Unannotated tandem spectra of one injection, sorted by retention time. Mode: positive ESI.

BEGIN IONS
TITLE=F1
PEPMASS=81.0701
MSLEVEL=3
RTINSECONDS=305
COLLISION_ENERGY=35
53.039 100
79.055 71
81.070 70
END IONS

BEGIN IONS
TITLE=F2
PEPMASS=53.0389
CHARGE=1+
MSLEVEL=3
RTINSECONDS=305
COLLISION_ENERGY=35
50.058 33
51.023 100
53.039 35
END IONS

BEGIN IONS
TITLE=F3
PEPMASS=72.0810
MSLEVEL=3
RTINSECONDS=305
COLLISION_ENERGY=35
55.054 100
57.057 71
65.039 19
72.082 24
END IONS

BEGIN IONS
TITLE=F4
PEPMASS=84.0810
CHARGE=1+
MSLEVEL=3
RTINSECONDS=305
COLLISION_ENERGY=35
56.050 61
65.038 17
84.081 100
END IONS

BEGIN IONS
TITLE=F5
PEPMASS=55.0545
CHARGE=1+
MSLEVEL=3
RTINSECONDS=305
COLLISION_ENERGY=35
50.399 80
50.410 75
51.149 87
52.276 100
END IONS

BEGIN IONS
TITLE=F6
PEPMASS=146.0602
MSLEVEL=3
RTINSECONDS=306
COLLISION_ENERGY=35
128.050 57
134.133 14
146.060 100
END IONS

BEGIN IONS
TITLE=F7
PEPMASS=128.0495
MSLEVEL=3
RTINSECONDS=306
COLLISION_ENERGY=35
74.850 22
77.039 60
83.633 23
91.054 32
95.049 31
101.039 27
119.049 30
124.689 25
128.050 100
END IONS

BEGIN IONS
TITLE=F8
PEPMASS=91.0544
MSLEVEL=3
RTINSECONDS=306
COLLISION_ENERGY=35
82.903 99
91.054 100
END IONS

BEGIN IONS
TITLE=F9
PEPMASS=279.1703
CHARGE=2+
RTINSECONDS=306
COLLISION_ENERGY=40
86.097 11
103.054 7
120.081 100
END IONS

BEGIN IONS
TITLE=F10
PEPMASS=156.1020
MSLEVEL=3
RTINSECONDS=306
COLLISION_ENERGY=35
65.059 85
90.504 74
148.177 100
END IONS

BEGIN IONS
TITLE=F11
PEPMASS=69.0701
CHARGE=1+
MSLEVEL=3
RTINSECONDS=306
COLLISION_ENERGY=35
51.007 92
51.169 91
51.732 74
52.429 89
54.070 79
55.446 89
58.523 100
61.243 83
64.863 76
END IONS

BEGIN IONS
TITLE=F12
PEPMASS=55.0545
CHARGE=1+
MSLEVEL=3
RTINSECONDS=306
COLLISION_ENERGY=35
50.737 100
51.536 94
52.217 98
52.223 91
52.312 96
END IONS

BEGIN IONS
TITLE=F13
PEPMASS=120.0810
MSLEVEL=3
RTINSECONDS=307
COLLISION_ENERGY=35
69.146 5
70.398 4
77.039 7
80.472 5
88.267 4
91.055 14
93.070 15
95.049 11
103.054 100
120.081 57
END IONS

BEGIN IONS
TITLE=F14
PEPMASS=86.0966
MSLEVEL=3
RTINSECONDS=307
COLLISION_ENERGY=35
50.716 85
51.363 74
51.563 76
53.341 90
53.641 88
55.001 78
56.123 77
56.706 79
59.559 80
59.566 88
60.735 79
62.447 83
62.487 100
64.133 83
67.957 82
70.734 93
74.012 85
74.277 78
74.926 65
76.431 84
82.877 84
84.005 81
END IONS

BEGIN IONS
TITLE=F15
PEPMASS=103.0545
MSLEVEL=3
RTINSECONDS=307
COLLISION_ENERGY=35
77.039 77
95.050 100
103.055 71
END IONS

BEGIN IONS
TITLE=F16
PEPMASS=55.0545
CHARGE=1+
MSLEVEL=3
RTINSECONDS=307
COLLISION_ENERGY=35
50.431 100
END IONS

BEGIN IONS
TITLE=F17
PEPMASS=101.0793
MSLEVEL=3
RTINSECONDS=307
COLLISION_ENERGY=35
76.011 83
94.709 100
END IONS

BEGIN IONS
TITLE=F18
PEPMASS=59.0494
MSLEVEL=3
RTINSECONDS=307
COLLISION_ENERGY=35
56.771 100
END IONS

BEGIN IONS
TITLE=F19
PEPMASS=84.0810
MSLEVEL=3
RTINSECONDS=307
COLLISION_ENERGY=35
55.055 5
56.050 34
56.197 2
56.214 2
59.200 2
75.733 2
82.065 9
84.081 100
END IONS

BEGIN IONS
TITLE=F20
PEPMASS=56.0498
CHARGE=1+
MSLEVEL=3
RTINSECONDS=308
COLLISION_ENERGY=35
51.075 82
51.968 100
52.151 74
52.706 81
52.866 70
53.436 64
53.881 64
54.484 81
END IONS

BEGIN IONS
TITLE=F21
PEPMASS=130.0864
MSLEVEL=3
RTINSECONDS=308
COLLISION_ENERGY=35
103.056 100
END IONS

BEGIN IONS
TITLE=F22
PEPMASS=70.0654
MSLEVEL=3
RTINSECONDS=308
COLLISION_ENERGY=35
55.276 7
70.065 100
END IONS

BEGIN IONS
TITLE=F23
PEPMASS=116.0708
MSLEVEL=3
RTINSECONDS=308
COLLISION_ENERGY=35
59.711 100
72.567 88
86.432 78
END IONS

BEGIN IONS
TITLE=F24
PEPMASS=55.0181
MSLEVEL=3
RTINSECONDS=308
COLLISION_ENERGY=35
50.974 100
52.939 98
END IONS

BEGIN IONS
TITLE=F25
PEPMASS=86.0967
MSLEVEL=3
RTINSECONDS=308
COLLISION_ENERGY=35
65.706 24
86.097 100
END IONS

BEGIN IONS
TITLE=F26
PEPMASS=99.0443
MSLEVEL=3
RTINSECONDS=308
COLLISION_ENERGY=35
67.016 100
END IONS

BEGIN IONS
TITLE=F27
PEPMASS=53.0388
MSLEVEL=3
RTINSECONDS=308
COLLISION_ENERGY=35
50.054 100
END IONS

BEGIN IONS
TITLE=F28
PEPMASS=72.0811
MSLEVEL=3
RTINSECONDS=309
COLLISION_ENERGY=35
55.054 18
56.050 13
57.057 22
62.457 4
70.065 17
72.081 100
END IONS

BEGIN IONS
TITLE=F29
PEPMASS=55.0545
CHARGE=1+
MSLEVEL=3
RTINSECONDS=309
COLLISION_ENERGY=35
50.265 100
51.470 98
END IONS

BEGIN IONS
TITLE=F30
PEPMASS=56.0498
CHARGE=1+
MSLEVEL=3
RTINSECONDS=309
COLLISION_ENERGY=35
56.050 100
END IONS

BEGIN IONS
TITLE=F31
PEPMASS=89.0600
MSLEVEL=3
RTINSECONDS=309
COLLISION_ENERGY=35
56.638 81
57.228 92
58.000 91
61.047 89
67.445 92
71.806 80
72.610 77
73.441 76
75.700 100
75.711 86
77.364 86
77.989 74
80.830 77
82.650 85
83.861 90
END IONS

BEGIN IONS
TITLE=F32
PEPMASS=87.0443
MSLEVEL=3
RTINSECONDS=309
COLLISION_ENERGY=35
50.520 77
51.049 80
54.589 77
56.359 100
59.049 70
59.062 71
59.119 79
62.424 80
63.707 74
66.124 85
68.958 80
70.596 77
71.396 91
73.094 80
74.736 77
75.128 80
76.483 73
77.402 75
80.291 75
80.664 85
83.644 76
END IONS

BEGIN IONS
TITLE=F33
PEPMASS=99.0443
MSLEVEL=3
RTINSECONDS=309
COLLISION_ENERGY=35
50.863 80
51.908 100
54.689 88
54.830 83
57.965 84
60.362 85
62.514 80
64.363 94
65.934 87
66.410 98
66.498 98
66.788 85
67.065 83
67.912 86
70.763 88
74.660 85
76.422 85
80.498 82
82.026 81
83.500 81
83.657 89
84.191 80
END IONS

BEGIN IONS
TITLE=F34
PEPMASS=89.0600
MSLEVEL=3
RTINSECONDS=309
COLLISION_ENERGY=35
55.776 100
59.714 88
63.110 91
63.796 75
67.079 81
68.340 77
69.837 89
73.143 79
75.333 86
76.159 74
77.634 86
78.044 88
78.412 95
79.726 93
80.964 88
85.215 85
86.628 85
END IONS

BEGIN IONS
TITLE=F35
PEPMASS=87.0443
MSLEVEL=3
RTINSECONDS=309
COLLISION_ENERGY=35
50.684 80
51.251 78
51.683 70
53.289 82
53.613 76
56.575 79
57.730 91
71.392 73
71.880 82
72.545 72
72.822 82
76.732 100
81.095 95
END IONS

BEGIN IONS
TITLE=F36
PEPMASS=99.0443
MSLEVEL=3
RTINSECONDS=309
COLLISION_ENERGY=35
50.554 71
55.513 75
71.922 100
END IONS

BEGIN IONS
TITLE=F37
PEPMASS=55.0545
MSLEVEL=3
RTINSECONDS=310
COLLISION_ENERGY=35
51.023 100
52.780 84
END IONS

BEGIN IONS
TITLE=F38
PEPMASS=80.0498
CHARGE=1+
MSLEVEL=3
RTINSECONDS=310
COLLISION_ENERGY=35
53.039 100
54.359 36
60.713 32
80.050 100
END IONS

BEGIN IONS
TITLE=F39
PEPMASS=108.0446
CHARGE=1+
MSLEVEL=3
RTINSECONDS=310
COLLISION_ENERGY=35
53.039 75
67.818 28
75.587 26
80.050 100
END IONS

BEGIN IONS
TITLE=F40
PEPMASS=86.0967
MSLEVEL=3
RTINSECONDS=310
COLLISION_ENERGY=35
86.061 100
END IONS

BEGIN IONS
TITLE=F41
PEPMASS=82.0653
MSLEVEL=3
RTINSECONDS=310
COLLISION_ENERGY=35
55.055 100
59.712 58
74.507 55
82.066 72
END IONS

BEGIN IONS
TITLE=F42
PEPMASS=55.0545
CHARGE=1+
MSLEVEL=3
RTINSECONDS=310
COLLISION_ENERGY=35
55.409 100
END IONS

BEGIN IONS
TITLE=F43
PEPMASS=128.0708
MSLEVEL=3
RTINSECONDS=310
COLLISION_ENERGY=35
50.522 73
54.891 68
54.904 75
56.325 67
58.750 83
59.114 69
60.711 68
61.149 71
62.300 67
62.715 72
64.742 68
68.069 71
72.342 69
75.920 81
86.946 83
87.990 72
92.887 88
96.255 84
96.271 73
99.885 100
122.260 74
124.352 89
END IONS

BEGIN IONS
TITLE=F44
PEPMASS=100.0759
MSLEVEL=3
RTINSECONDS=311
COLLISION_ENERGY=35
55.055 12
56.050 46
82.066 9
100.076 100
END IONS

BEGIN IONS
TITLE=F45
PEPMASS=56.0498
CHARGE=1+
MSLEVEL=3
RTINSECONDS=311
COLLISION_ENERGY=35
50.570 17
50.712 18
52.538 19
52.546 18
54.004 16
56.050 100
END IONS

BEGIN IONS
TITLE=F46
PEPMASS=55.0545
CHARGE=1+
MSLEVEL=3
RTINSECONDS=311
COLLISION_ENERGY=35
50.305 80
50.524 88
52.265 100
END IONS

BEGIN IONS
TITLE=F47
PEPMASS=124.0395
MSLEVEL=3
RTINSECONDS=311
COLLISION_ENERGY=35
52.320 4
78.034 27
80.050 47
96.045 13
124.039 100
END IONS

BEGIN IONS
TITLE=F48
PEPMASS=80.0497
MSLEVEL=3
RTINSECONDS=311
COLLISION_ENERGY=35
53.039 15
70.771 2
78.033 2
80.050 100
END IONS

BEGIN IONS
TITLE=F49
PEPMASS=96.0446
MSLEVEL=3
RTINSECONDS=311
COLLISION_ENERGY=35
57.598 4
68.050 12
73.844 4
78.034 20
96.045 100
END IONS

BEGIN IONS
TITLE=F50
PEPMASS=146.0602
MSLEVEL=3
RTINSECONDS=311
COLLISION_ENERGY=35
91.054 6
118.066 4
128.050 70
146.060 100
END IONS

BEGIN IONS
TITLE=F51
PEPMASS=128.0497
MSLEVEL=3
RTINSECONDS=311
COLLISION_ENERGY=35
51.023 3
60.040 2
60.620 2
75.023 13
77.039 47
91.054 18
95.049 27
101.039 29
102.035 4
105.045 4
119.049 25
120.045 3
128.050 100
END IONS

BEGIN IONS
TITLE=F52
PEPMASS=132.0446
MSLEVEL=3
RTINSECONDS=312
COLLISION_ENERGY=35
50.380 6
77.039 18
77.933 8
80.415 7
82.685 6
90.035 6
95.049 12
104.050 100
132.044 62
END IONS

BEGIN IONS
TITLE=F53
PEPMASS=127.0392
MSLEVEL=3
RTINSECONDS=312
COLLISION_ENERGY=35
53.039 10
55.018 6
109.028 6
127.039 100
END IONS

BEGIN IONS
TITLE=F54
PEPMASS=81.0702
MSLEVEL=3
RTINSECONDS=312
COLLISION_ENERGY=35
53.039 100
79.055 90
81.070 66
END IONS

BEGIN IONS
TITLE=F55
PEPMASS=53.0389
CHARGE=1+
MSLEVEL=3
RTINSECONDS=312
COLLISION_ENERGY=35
50.443 33
51.023 100
53.039 43
END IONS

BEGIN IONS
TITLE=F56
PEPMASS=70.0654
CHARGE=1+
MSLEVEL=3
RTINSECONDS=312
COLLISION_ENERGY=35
51.023 25
57.147 21
65.039 33
70.065 100
END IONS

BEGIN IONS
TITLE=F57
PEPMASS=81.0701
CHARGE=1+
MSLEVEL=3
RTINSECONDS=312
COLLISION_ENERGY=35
53.039 68
66.478 37
79.054 100
81.070 83
END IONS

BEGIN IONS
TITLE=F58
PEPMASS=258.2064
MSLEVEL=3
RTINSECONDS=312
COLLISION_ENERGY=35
85.628 39
145.145 39
148.184 100
178.261 77
178.298 78
226.932 40
END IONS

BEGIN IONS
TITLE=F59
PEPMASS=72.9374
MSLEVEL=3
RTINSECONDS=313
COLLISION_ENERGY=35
55.935 27
59.462 17
72.938 100
END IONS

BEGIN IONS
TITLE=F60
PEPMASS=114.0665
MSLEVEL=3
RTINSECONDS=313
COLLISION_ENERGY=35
54.444 83
58.682 94
59.982 87
60.425 83
60.870 100
66.606 92
66.817 85
68.153 77
68.177 85
68.982 85
71.306 78
74.072 94
75.953 79
76.276 80
77.244 97
78.267 84
79.277 77
83.927 89
92.064 83
93.901 94
96.590 80
112.416 85
END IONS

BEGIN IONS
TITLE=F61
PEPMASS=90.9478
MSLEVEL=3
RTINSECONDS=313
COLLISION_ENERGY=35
72.938 100
81.951 71
END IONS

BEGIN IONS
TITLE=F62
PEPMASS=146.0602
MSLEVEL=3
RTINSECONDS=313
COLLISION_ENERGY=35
65.030 3
119.047 3
128.049 53
141.965 3
146.060 100
END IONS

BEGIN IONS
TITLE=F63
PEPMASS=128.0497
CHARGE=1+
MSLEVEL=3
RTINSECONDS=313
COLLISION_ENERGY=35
75.023 18
77.039 62
81.118 5
91.054 27
95.049 28
101.039 32
104.812 6
105.044 5
119.050 27
120.043 5
128.050 100
END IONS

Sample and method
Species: Homo sapiens
Instrument: Thermo Fusion Tribrid Orbitrap
Sample: material: feces; extract: 80% methanol with 0.1% formic acid; chromatography: Reversed phase; BEH C18 column (2.1 × 100 mm, 1.7 µm particle size; ); treatment: defined diet
Study: Global profiling for human feces
